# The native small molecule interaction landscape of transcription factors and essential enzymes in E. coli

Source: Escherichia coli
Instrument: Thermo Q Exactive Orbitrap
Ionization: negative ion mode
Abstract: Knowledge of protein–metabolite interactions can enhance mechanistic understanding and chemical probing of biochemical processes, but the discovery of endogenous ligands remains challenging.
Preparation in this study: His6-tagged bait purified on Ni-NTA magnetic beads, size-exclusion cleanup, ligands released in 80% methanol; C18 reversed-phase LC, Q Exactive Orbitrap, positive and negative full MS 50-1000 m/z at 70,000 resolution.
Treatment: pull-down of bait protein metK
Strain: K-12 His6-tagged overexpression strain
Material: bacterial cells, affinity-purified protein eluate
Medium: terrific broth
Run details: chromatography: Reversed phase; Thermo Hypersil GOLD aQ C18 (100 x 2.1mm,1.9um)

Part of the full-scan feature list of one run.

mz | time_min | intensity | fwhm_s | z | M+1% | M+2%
269.927 | 1.21 | 2.3e5 | 20 | - | - | -
359.891 | 1.21 | 2.3e5 | 13 | - | - | -
163.962 | 1.21 | 2.1e5 | 24 | - | - | -
442.866 | 1.21 | 1.8e5 | 16 | - | - | -
187.954 | 1.21 | 1.8e5 | 21 | - | - | -
198.936 | 1.21 | 1.4e5 | 25 | - | - | -
277.924 | 1.23 | 2.9e5 | 20 | - | - | -
436.844 | 1.23 | 2.7e5 | 27 | - | - | -
211.952 | 1.23 | 1.9e5 | 21 | - | - | -
202.952 | 1.25 | 1.2e6 | 25 | - | - | -
165.040 | 1.25 | 1.0e6 | 22 | - | - | -
370.872 | 1.25 | 3.1e5 | 28 | - | - | -
171.959 | 1.25 | 2.2e5 | 21 | - | - | -
304.900 | 1.25 | 1.7e5 | 31 | - | - | -
135.893 | 1.25 | 1.7e5 | 13 | - | - | -
227.947 | 1.25 | 1.6e5 | 19 | - | - | -
166.039 | 1.25 | 1.4e5 | 17 | - | - | -
384.875 | 1.33 | 1.4e5 | 15 | - | - | -
177.076 | 1.47 | 1.6e5 | 21 | - | - | -
130.050 | 1.51 | 2.7e5 | 426 | - | - | -
200.092 | 1.53 | 2.0e5 | 20 | - | - | -
156.029 | 1.53 | 1.9e5 | 34 | - | - | -
231.087 | 1.53 | 1.9e5 | 22 | - | - | -
198.040 | 3.38 | 3.7e5 | 17 | 1 | 9 | -
170.081 | 3.47 | 5.6e5 | 19 | - | - | -
277.129 | 3.47 | 3.3e5 | 20 | 1 | 13 | -
126.091 | 3.47 | 2.2e5 | 19 | 1 | 9 | -
168.029 | 3.47 | 2.0e5 | 20 | - | - | -
152.034 | 3.62 | 3.2e5 | 13 | 1 | 9 | -
228.123 | 3.71 | 3.2e5 | 13 | 1 | 12 | -
335.171 | 3.85 | 1.4e5 | 13 | 1 | 15 | -
184.097 | 4.05 | 7.1e5 | 19 | 1 | 11 | -
140.107 | 4.05 | 2.1e5 | 18 | - | - | -
253.082 | 4.11 | 1.6e5 | 6 | - | - | -
243.160 | 4.22 | 2.2e5 | 6 | - | - | -
193.099 | 4.79 | 1.8e5 | 6 | - | - | -
242.176 | 5.20 | 1.2e6 | 6 | 1 | 14 | -
216.853 | 5.20 | 3.0e5 | 24 | - | - | -
133.068 | 5.26 | 2.1e5 | 15 | - | - | -
194.905 | 5.30 | 5.7e6 | 69 | - | - | -
195.905 | 5.30 | 9.7e5 | 69 | - | - | -
192.910 | 5.30 | 3.1e5 | 68 | - | - | -
196.902 | 5.30 | 2.5e5 | 69 | - | - | -
311.186 | 5.54 | 1.3e5 | 6 | - | - | -
159.083 | 5.62 | 5.7e5 | 20 | 1 | 7 | 5
244.985 | 5.77 | 1.4e5 | 11 | - | - | -
162.959 | 5.79 | 1.7e5 | 45 | - | - | -
228.931 | 5.79 | 1.6e5 | 40 | - | - | -
167.052 | 6.00 | 1.9e5 | 108 | - | - | -
172.957 | 6.05 | 9.7e5 | 259 | - | - | -
157.122 | 6.07 | 1.5e6 | 15 | 1 | 9 | -
154.946 | 6.13 | 5.6e5 | 250 | - | - | -
133.013 | 6.19 | 1.7e5 | 209 | - | - | -
170.978 | 6.22 | 2.6e5 | 258 | - | - | -
216.853 | 6.28 | 5.5e5 | 66 | - | - | -
273.883 | 6.30 | 1.7e5 | 55 | - | - | -
294.831 | 6.30 | 1.5e5 | 64 | 1 | 33 | -
227.165 | 6.34 | 2.4e5 | 10 | 1 | 14 | -
120.065 | 6.34 | 2.3e5 | 441 | - | - | -
293.176 | 6.49 | 8.8e5 | 11 | 1 | 18 | -
171.138 | 6.51 | 7.8e5 | 11 | 1 | 11 | -
309.170 | 6.51 | 1.6e5 | 9 | - | - | -
116.927 | 6.57 | 1.1e7 | 74 | - | - | -
117.927 | 6.57 | 1.3e6 | 74 | - | - | -
240.870 | 6.57 | 1.2e6 | 59 | - | - | -
272.883 | 6.57 | 8.4e5 | 63 | - | - | -
238.870 | 6.57 | 8.2e5 | 59 | - | - | -
237.871 | 6.57 | 7.7e5 | 59 | - | - | -
234.872 | 6.57 | 7.0e5 | 59 | - | - | -
236.870 | 6.57 | 4.5e5 | 59 | - | - | -
242.872 | 6.57 | 4.4e5 | 59 | - | - | -
239.871 | 6.57 | 4.4e5 | 59 | - | - | -
221.121 | 6.57 | 1.8e5 | 10 | - | - | -
316.191 | 6.64 | 1.3e5 | 13 | 1 | 30 | -
114.933 | 6.70 | 2.8e5 | 69 | - | - | -
161.912 | 6.70 | 2.4e5 | 65 | - | - | -
185.154 | 6.70 | 2.3e5 | 14 | - | - | -
217.853 | 6.70 | 1.4e5 | 66 | - | - | -
125.899 | 6.70 | 1.4e5 | 14 | - | - | -
118.926 | 6.72 | 3.3e5 | 73 | - | - | -
313.238 | 6.72 | 1.9e5 | 6 | - | - | -
221.121 | 6.76 | 1.8e6 | 6 | 1 | 10 | 5
193.071 | 6.82 | 1.1e6 | 7 | 1 | 6 | 5
318.207 | 6.84 | 3.4e6 | 5 | 1 | 20 | -
199.169 | 6.84 | 1.9e6 | 6 | 1 | 13 | -
165.040 | 6.84 | 1.2e6 | 15 | 1 | 4 | 7
418.132 | 6.84 | 2.3e5 | 5 | 1 | 30 | -
162.892 | 6.88 | 8.9e5 | 109 | - | - | -
160.892 | 6.88 | 6.3e5 | 109 | - | - | -
279.918 | 6.88 | 5.1e5 | 6 | - | - | -
125.899 | 6.88 | 1.5e5 | 14 | - | - | -
270.207 | 6.91 | 2.2e5 | 7 | - | - | -
444.972 | 6.91 | 1.5e5 | 6 | - | - | -
350.897 | 6.91 | 1.3e5 | 5 | - | - | -
156.894 | 6.95 | 5.3e5 | 109 | - | - | -
412.966 | 6.95 | 1.8e5 | 10 | - | - | -
299.259 | 6.97 | 1.8e5 | 9 | 1 | 17 | -
213.185 | 6.99 | 4.2e5 | 10 | 1 | 14 | -
121.065 | 7.03 | 5.2e5 | 18 | 1 | 9 | -
161.893 | 7.03 | 3.6e5 | 108 | - | - | -
494.969 | 7.03 | 1.7e5 | 6 | - | - | -
163.075 | 7.05 | 1.3e5 | 32 | - | - | -
164.894 | 7.07 | 3.6e5 | 109 | - | - | -
227.201 | 7.13 | 8.8e6 | 6 | 1 | 16 | 1
159.893 | 7.15 | 5.9e5 | 109 | - | - | -
158.892 | 7.15 | 3.5e5 | 109 | - | - | -
341.280 | 7.15 | 1.8e5 | 5 | - | - | -
184.983 | 7.18 | 1.3e6 | 5 | - | - | -
123.901 | 7.18 | 4.6e5 | 103 | - | - | -
346.238 | 7.18 | 4.5e5 | 5 | - | - | -
125.899 | 7.18 | 1.6e5 | 17 | - | - | -
226.181 | 7.20 | 3.3e5 | 10 | - | - | -
361.205 | 7.22 | 2.4e5 | 5 | - | - | -
120.995 | 7.22 | 1.6e5 | 5 | - | - | -
239.059 | 7.24 | 5.3e6 | 7 | 1 | 2 | 10
223.028 | 7.24 | 3.2e6 | 7 | 1 | 3 | 9
240.058 | 7.24 | 7.1e5 | 7 | 1 | 11 | 7
224.027 | 7.24 | 4.1e5 | 7 | - | - | -
265.147 | 7.26 | 1.1e8 | 6 | 1 | 13 | 5
297.152 | 7.26 | 2.8e6 | 7 | 1 | 20 | 1
648.418 | 7.26 | 1.7e6 | 5 | 1 | 35 | -
365.072 | 7.26 | 1.3e6 | 6 | 1 | 21 | -
553.284 | 7.26 | 2.6e5 | 5 | - | - | -
253.217 | 7.26 | 2.3e5 | 7 | 1 | 19 | -
594.962 | 7.26 | 2.1e5 | 6 | - | - | -
408.206 | 7.26 | 2.0e5 | 6 | - | - | -
671.440 | 7.26 | 1.9e5 | 7 | - | - | -
452.232 | 7.26 | 1.3e5 | 6 | - | - | -
241.217 | 7.27 | 3.1e6 | 7 | 1 | 15 | -
212.074 | 7.27 | 3.7e5 | 445 | - | - | -
409.259 | 7.27 | 1.9e5 | 5 | - | - | -
439.112 | 7.29 | 1.7e5 | 8 | - | - | -
125.899 | 7.29 | 1.5e5 | 23 | - | - | -
265.108 | 7.31 | 1.4e6 | 4 | 1 | 14 | -
145.049 | 7.31 | 5.2e5 | 6 | - | - | -
385.165 | 7.31 | 4.3e5 | 6 | 1 | 26 | -
431.170 | 7.31 | 3.7e5 | 5 | 1 | 26 | -
119.049 | 7.31 | 2.5e5 | 5 | - | - | -
180.841 | 7.31 | 2.2e5 | 55 | - | - | -
178.843 | 7.31 | 2.2e5 | 55 | - | - | -
165.073 | 7.31 | 2.0e5 | 30 | - | - | -
453.285 | 7.31 | 1.3e5 | 6 | - | - | -
134.893 | 7.34 | 2.1e6 | 110 | - | - | -
194.905 | 7.34 | 1.1e6 | 14 | - | - | -
321.174 | 7.34 | 9.6e5 | 5 | 1 | 15 | 9
136.890 | 7.34 | 6.5e5 | 98 | - | - | -
272.883 | 7.34 | 3.2e5 | 7 | 1 | 24 | -
135.893 | 7.34 | 2.3e5 | 96 | - | - | -
195.905 | 7.34 | 1.6e5 | 14 | - | - | -
397.332 | 7.34 | 1.3e5 | 7 | - | - | -
279.232 | 7.36 | 1.9e5 | 7 | - | - | -
271.228 | 7.36 | 1.9e5 | 7 | - | - | -
497.311 | 7.36 | 1.9e5 | 6 | - | - | -
541.337 | 7.38 | 1.4e5 | 5 | - | - | -
311.168 | 7.40 | 4.9e6 | 8 | 1 | 18 | 5
279.163 | 7.40 | 2.5e5 | 6 | - | - | -
309.174 | 7.42 | 5.2e5 | 5 | - | - | -
228.966 | 7.42 | 2.9e5 | 27 | - | - | -
381.337 | 7.42 | 2.0e5 | 6 | - | - | -
148.076 | 7.42 | 1.7e5 | 450 | - | - | -
267.232 | 7.42 | 1.5e5 | 8 | - | - | -
255.232 | 7.44 | 8.5e7 | 6 | 1 | 18 | 1
221.103 | 7.46 | 3.2e5 | 6 | - | - | -
345.210 | 7.46 | 2.9e5 | 5 | - | - | -
105.000 | 7.46 | 2.1e5 | 5 | - | - | -
301.238 | 7.46 | 1.3e5 | 5 | - | - | -
299.026 | 7.48 | 1.4e5 | 24 | - | - | -
353.200 | 7.50 | 3.0e5 | 6 | - | - | -
374.244 | 7.52 | 3.0e5 | 5 | - | - | -
281.248 | 7.54 | 4.1e6 | 6 | 1 | 18 | -
196.983 | 7.54 | 3.4e6 | 7 | 1 | 4 | -
218.985 | 7.54 | 1.1e6 | 7 | - | - | -
156.012 | 7.54 | 7.2e5 | 6 | - | - | -
356.000 | 7.54 | 5.5e5 | 6 | - | - | -
402.006 | 7.54 | 3.4e5 | 6 | - | - | -
136.006 | 7.54 | 2.0e5 | 5 | - | - | -
399.990 | 7.54 | 1.8e5 | 6 | - | - | -
731.477 | 7.54 | 1.5e5 | 7 | 1 | 53 | -
768.491 | 7.54 | 1.5e5 | 5 | 1 | 50 | -
325.184 | 7.56 | 2.5e7 | 8 | 1 | 19 | 4
293.179 | 7.56 | 2.2e6 | 5 | 1 | 15 | -
425.109 | 7.56 | 3.8e5 | 8 | 1 | 32 | -
183.010 | 7.56 | 2.1e5 | 7 | - | - | -
269.248 | 7.57 | 2.1e6 | 10 | 1 | 18 | -
788.975 | 7.57 | 5.9e5 | 5 | - | - | -
279.123 | 7.60 | 6.5e5 | 6 | - | - | -
163.060 | 7.60 | 5.8e5 | 22 | - | - | -
299.259 | 7.60 | 2.1e5 | 6 | - | - | -
459.202 | 7.60 | 2.1e5 | 5 | - | - | -
133.065 | 7.60 | 2.0e5 | 6 | - | - | -
193.071 | 7.60 | 2.0e5 | 8 | - | - | -
441.250 | 7.60 | 1.4e5 | 5 | - | - | -
485.278 | 7.62 | 4.4e5 | 5 | - | - | -
529.304 | 7.64 | 4.7e5 | 5 | - | - | -
339.199 | 7.66 | 5.7e6 | 8 | 1 | 20 | 5
573.331 | 7.66 | 3.0e5 | 5 | - | - | -
135.044 | 7.68 | 2.1e6 | 6 | 1 | 9 | -
347.243 | 7.68 | 6.4e5 | 6 | 1 | 21 | -
307.195 | 7.72 | 3.6e5 | 5 | - | - | -
337.205 | 7.74 | 3.4e6 | 5 | 1 | 18 | -
413.196 | 7.74 | 4.2e5 | 7 | - | - | -
295.264 | 7.74 | 3.4e5 | 5 | - | - | -
267.091 | 7.76 | 3.3e6 | 6 | - | - | -
251.059 | 7.76 | 8.6e5 | 6 | - | - | -
268.090 | 7.76 | 3.8e5 | 6 | - | - | -
269.087 | 7.76 | 3.6e5 | 6 | - | - | -
423.384 | 7.80 | 3.0e5 | 6 | 1 | 26 | -
283.264 | 7.82 | 7.6e7 | 5 | 1 | 20 | 2
473.282 | 7.82 | 4.8e5 | 5 | - | - | -
417.249 | 7.82 | 1.7e5 | 18 | 1 | 24 | -
381.231 | 7.84 | 2.2e6 | 5 | 1 | 21 | -
165.040 | 7.88 | 9.8e5 | 10 | - | - | -
425.257 | 7.88 | 9.0e5 | 5 | - | - | -
321.210 | 7.88 | 7.2e5 | 5 | - | - | -
239.059 | 7.88 | 5.7e5 | 8 | - | - | -
315.075 | 7.88 | 1.7e5 | 5 | - | - | -
313.078 | 7.90 | 1.1e6 | 6 | - | - | -
351.221 | 7.90 | 2.5e5 | 5 | - | - | -
314.077 | 7.90 | 2.3e5 | 5 | - | - | -
297.047 | 7.90 | 1.8e5 | 7 | - | - | -
469.283 | 7.92 | 6.0e5 | 6 | - | - | -
513.309 | 7.94 | 3.0e5 | 4 | - | - | -
163.112 | 7.98 | 1.4e5 | 10 | - | - | -
223.028 | 8.02 | 5.6e5 | 8 | - | - | -
297.279 | 8.02 | 2.0e5 | 6 | - | - | -
409.262 | 8.12 | 2.3e5 | 5 | - | - | -
117.018 | 8.14 | 1.4e5 | 471 | - | - | -
389.218 | 8.20 | 1.5e5 | 57 | - | - | -
311.295 | 8.22 | 1.0e6 | 5 | 1 | 23 | -
295.122 | 8.22 | 5.5e5 | 5 | - | - | -
375.275 | 8.24 | 3.9e5 | 6 | - | - | -
465.431 | 8.24 | 3.0e5 | 9 | 1 | 32 | -
207.138 | 8.24 | 1.3e5 | 26 | - | - | -
341.109 | 8.27 | 2.7e5 | 5 | - | - | -
364.270 | 8.31 | 3.3e5 | 11 | - | - | -
329.288 | 8.33 | 1.2e7 | 60 | 1 | 20 | 2
193.071 | 8.33 | 4.0e6 | 6 | 1 | 5 | 6
267.091 | 8.33 | 3.3e6 | 5 | - | - | -
165.040 | 8.33 | 2.4e6 | 6 | - | - | -
251.059 | 8.33 | 9.7e5 | 5 | - | - | -
149.008 | 8.33 | 6.3e5 | 7 | - | - | -
194.071 | 8.33 | 4.1e5 | 5 | - | - | -
268.090 | 8.33 | 3.8e5 | 5 | - | - | -
269.087 | 8.33 | 3.6e5 | 5 | - | - | -
385.259 | 8.33 | 2.4e5 | 34 | 1 | 28 | -
177.040 | 8.33 | 2.4e5 | 5 | - | - | -
166.039 | 8.33 | 2.4e5 | 6 | - | - | -
557.369 | 8.33 | 2.2e5 | 5 | - | - | -
513.343 | 8.33 | 2.0e5 | 5 | - | - | -
167.037 | 8.33 | 1.7e5 | 5 | - | - | -
327.236 | 8.33 | 1.3e5 | 54 | - | - | -
205.159 | 8.39 | 5.6e6 | 6 | 1 | 14 | -
1073.653 | 8.39 | 5.1e5 | 6 | 1 | 69 | 29
1117.679 | 8.39 | 3.3e5 | 6 | 1 | 67 | -
1161.706 | 8.39 | 2.5e5 | 6 | 1 | 64 | -
721.445 | 8.39 | 1.8e5 | 5 | - | - | -
1205.732 | 8.39 | 1.5e5 | 5 | - | - | -
897.549 | 8.41 | 1.4e6 | 5 | 1 | 50 | 17
853.523 | 8.41 | 1.4e6 | 5 | 1 | 47 | 13
941.575 | 8.41 | 1.3e6 | 6 | 1 | 66 | 19
985.601 | 8.41 | 1.1e6 | 6 | 1 | 62 | 20
809.497 | 8.41 | 9.4e5 | 5 | 1 | 47 | -
1029.628 | 8.41 | 7.9e5 | 6 | 1 | 61 | -
297.047 | 8.41 | 5.5e5 | 5 | - | - | -
765.470 | 8.41 | 5.0e5 | 6 | 1 | 51 | -
331.284 | 8.41 | 4.5e5 | 46 | - | - | -
327.309 | 8.43 | 1.3e7 | 27 | 1 | 21 | 3
357.283 | 8.43 | 3.1e5 | 32 | - | - | -
401.327 | 8.43 | 1.4e5 | 53 | - | - | -
955.590 | 8.47 | 1.8e5 | 5 | - | - | -
911.565 | 8.47 | 1.8e5 | 5 | - | - | -
867.539 | 8.47 | 1.6e5 | 5 | - | - | -
999.617 | 8.47 | 1.5e5 | 6 | - | - | -
387.275 | 8.51 | 1.8e6 | 38 | 1 | 26 | -
391.234 | 8.51 | 4.4e5 | 47 | - | - | -
327.272 | 8.51 | 3.4e5 | 53 | 1 | 21 | -
345.283 | 8.51 | 2.7e5 | 39 | - | - | -
449.221 | 8.51 | 2.1e5 | 52 | - | - | -
219.175 | 8.53 | 1.4e6 | 9 | 1 | 16 | -
617.390 | 8.53 | 1.6e5 | 5 | - | - | -
136.890 | 8.55 | 3.7e5 | 21 | - | - | -
571.348 | 8.55 | 2.1e5 | 5 | - | - | -
108.995 | 8.57 | 1.8e5 | 29 | - | - | -
407.265 | 8.59 | 1.6e6 | 43 | - | - | -
343.267 | 8.59 | 2.5e5 | 38 | - | - | -
389.272 | 8.59 | 2.3e5 | 48 | - | - | -
154.946 | 8.61 | 5.5e5 | 92 | - | - | -
419.265 | 8.61 | 3.3e5 | 26 | 1 | 25 | -
323.153 | 8.61 | 2.7e5 | 3 | - | - | -
447.242 | 8.61 | 2.1e5 | 29 | - | - | -
404.273 | 8.61 | 1.9e5 | 43 | - | - | -
339.326 | 8.65 | 4.0e5 | 6 | - | - | -
432.297 | 8.67 | 3.1e5 | 40 | - | - | -
405.286 | 8.68 | 3.7e7 | 43 | 1 | 27 | 5
331.267 | 8.68 | 5.2e6 | 47 | 1 | 19 | -
479.304 | 8.68 | 2.6e6 | 60 | 1 | 31 | -
465.252 | 8.68 | 1.1e6 | 44 | 1 | 28 | 11
168.998 | 8.68 | 1.1e6 | 71 | - | - | -
150.988 | 8.68 | 8.6e5 | 65 | - | - | -
403.270 | 8.68 | 8.5e5 | 46 | - | - | -
329.251 | 8.68 | 6.1e5 | 53 | - | - | -
461.294 | 8.68 | 5.3e5 | 58 | 1 | 37 | -
408.267 | 8.68 | 4.3e5 | 51 | - | - | -
465.270 | 8.68 | 3.1e5 | 38 | - | - | -
419.301 | 8.68 | 2.8e5 | 51 | - | - | -
467.231 | 8.68 | 2.3e5 | 57 | - | - | -
169.998 | 8.68 | 1.8e5 | 51 | - | - | -
717.569 | 8.68 | 1.7e5 | 81 | - | - | -
551.343 | 8.68 | 1.5e5 | 42 | - | - | -
641.573 | 8.68 | 1.5e5 | 21 | - | - | -
135.893 | 8.68 | 1.4e5 | 28 | - | - | -
403.306 | 8.70 | 1.9e6 | 51 | 1 | 26 | -
167.019 | 8.70 | 8.0e5 | 86 | - | - | -
477.325 | 8.70 | 6.7e5 | 58 | 1 | 33 | -
389.254 | 8.70 | 4.9e5 | 104 | 1 | 34 | -
169.031 | 8.70 | 3.9e5 | 67 | - | - | -
507.478 | 8.70 | 3.1e5 | 9 | - | - | -
433.316 | 8.70 | 2.5e5 | 51 | - | - | -
437.240 | 8.70 | 2.0e5 | 27 | - | - | -
175.060 | 8.70 | 2.0e5 | 100 | - | - | -
409.245 | 8.70 | 1.7e5 | 40 | - | - | -
226.986 | 8.72 | 3.1e5 | 105 | - | - | -
321.192 | 8.74 | 3.0e5 | 9 | - | - | -
295.122 | 8.74 | 2.7e5 | 3 | - | - | -
152.967 | 8.74 | 2.2e5 | 364 | - | - | -
484.264 | 8.74 | 1.8e5 | 58 | - | - | -
193.071 | 8.74 | 1.7e5 | 7 | - | - | -
265.264 | 8.74 | 1.4e5 | 10 | - | - | -
387.239 | 8.74 | 1.4e5 | 50 | - | - | -
367.197 | 8.76 | 3.2e5 | 10 | - | - | -
443.242 | 8.76 | 3.0e5 | 63 | - | - | -
481.283 | 8.76 | 2.5e5 | 59 | - | - | -
541.250 | 8.76 | 1.7e5 | 86 | - | - | -
333.264 | 8.76 | 1.7e5 | 47 | - | - | -
467.285 | 8.76 | 1.6e5 | 60 | - | - | -
697.291 | 8.86 | 2.3e6 | 5 | 1 | 43 | -
681.296 | 8.86 | 1.6e6 | 5 | 1 | 35 | -
447.133 | 8.86 | 7.8e5 | 5 | - | - | -
463.238 | 8.86 | 1.4e5 | 48 | - | - | -
265.034 | 8.86 | 1.3e5 | 28 | - | - | -
203.092 | 8.88 | 1.4e5 | 110 | - | - | -
376.260 | 8.90 | 1.6e5 | 43 | - | - | -
375.257 | 8.99 | 6.8e5 | 42 | - | - | -
483.263 | 8.99 | 6.2e5 | 58 | - | - | -
433.245 | 8.99 | 1.8e5 | 49 | - | - | -
453.270 | 9.01 | 9.4e5 | 61 | - | - | -
291.144 | 9.01 | 1.5e5 | 89 | - | - | -
373.186 | 9.01 | 1.5e5 | 84 | - | - | -
140.985 | 9.07 | 9.9e5 | 57 | - | - | -
793.569 | 9.07 | 3.3e5 | 49 | 1 | 66 | -
385.296 | 9.07 | 2.1e5 | 59 | - | - | -
379.279 | 9.07 | 1.9e5 | 71 | - | - | -
302.985 | 9.07 | 1.4e5 | 64 | - | - | -
454.272 | 9.09 | 2.7e5 | 63 | - | - | -
512.259 | 9.09 | 2.5e5 | 50 | - | - | -
523.239 | 9.09 | 1.6e5 | 56 | - | - | -
355.176 | 9.09 | 1.4e5 | 56 | - | - | -
250.144 | 9.11 | 3.3e5 | 6 | - | - | -
301.165 | 9.25 | 1.3e5 | 91 | - | - | -
641.090 | 9.26 | 2.0e5 | 5 | - | - | -
701.494 | 9.26 | 2.0e5 | 37 | - | - | -
511.257 | 9.28 | 8.2e5 | 51 | - | - | -
339.290 | 9.28 | 1.3e5 | 15 | - | - | -
501.229 | 9.30 | 2.9e5 | 61 | - | - | -
436.263 | 9.30 | 1.9e5 | 37 | - | - | -
391.288 | 9.32 | 4.8e5 | 79 | 1 | 24 | -
369.155 | 9.32 | 1.4e5 | 24 | - | - | -
445.241 | 9.32 | 1.4e5 | 78 | - | - | -
613.289 | 9.32 | 1.3e5 | 50 | - | - | -
151.042 | 9.34 | 1.3e5 | 25 | - | - | -
265.259 | 9.38 | 1.6e5 | 10 | - | - | -
715.003 | 9.38 | 1.5e5 | 69 | - | - | -
435.260 | 9.40 | 6.4e5 | 45 | - | - | -
265.033 | 9.40 | 1.9e5 | 10 | - | - | -
379.268 | 9.40 | 1.9e5 | 60 | - | - | -
701.995 | 9.40 | 1.6e5 | 66 | - | - | -
241.217 | 9.40 | 1.4e5 | 6 | - | - | -
465.270 | 9.42 | 1.7e5 | 28 | - | - | -
451.033 | 9.42 | 1.4e5 | 16 | 2 | 91 | -
825.107 | 9.48 | 4.6e5 | 3 | - | - | -
311.150 | 9.57 | 1.4e5 | 101 | - | - | -
265.029 | 9.61 | 1.6e5 | 9 | - | - | -
265.036 | 9.63 | 2.0e5 | 16 | - | - | -
724.329 | 9.63 | 1.7e5 | 35 | - | - | -
451.043 | 9.63 | 1.6e5 | 15 | - | - | -
439.246 | 9.63 | 1.4e5 | 45 | - | - | -
714.300 | 9.63 | 1.4e5 | 27 | - | - | -
553.341 | 9.73 | 1.4e5 | 24 | - | - | -
